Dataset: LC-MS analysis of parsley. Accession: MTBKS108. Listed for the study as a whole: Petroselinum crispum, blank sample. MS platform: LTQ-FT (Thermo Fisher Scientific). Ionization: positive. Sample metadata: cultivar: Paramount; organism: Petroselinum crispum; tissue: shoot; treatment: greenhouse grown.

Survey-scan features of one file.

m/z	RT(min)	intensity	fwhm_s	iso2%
807.1991	57.01	3.1e5	26	15
559.1439	57.04	4.5e6	30	3
953.2362	57.04	6.9e5	26	18
1117.2826	57.08	2.3e6	26	18
1183.2800	57.08	1.5e5	24	-
789.1872	57.11	2.1e6	26	9
559.1312	57.11	1.7e5	30	-
577.1749	57.14	7.2e5	38	-
1134.3096	57.25	1.1e6	30	19
833.2490	57.52	3.1e5	17	10
473.1440	57.55	1.5e5	19	2
305.1018	58.52	2.7e5	21	-
492.2411	58.55	1.4e5	13	4
490.1705	58.59	1.8e5	21	4
735.2114	58.73	9.5e5	17	7
559.1443	58.94	1.9e5	26	4
651.1547	58.98	3.4e5	264	-
634.2126	59.26	1.6e5	19	6
801.2225	59.30	2.0e5	15	11
559.1441	59.95	3.1e5	23	4
576.1707	59.95	2.5e5	26	4
926.4658	64.24	4.1e5	16	11
316.2844	64.32	1.4e5	11	-
988.5032	67.74	1.5e5	20	15
550.2576	70.38	2.1e5	17	4
648.3304	70.77	1.7e5	15	5
247.0599	71.79	2.4e5	26	-
217.0493	71.91	5.7e5	11	-
217.0494	72.07	7.2e5	16	1
694.3995	72.11	4.8e5	18	7
677.3732	72.11	2.5e5	16	8
599.4086	72.52	3.0e5	21	9
404.2062	72.95	4.4e5	21	2
387.1798	72.95	3.5e5	21	2
790.3789	72.95	2.2e5	19	12
811.3077	72.95	1.4e5	23	11
504.3162	73.33	4.4e5	16	3
469.2792	73.36	1.7e5	18	3
253.0855	73.43	4.0e6	8	-
253.0855	73.59	8.2e6	10	1
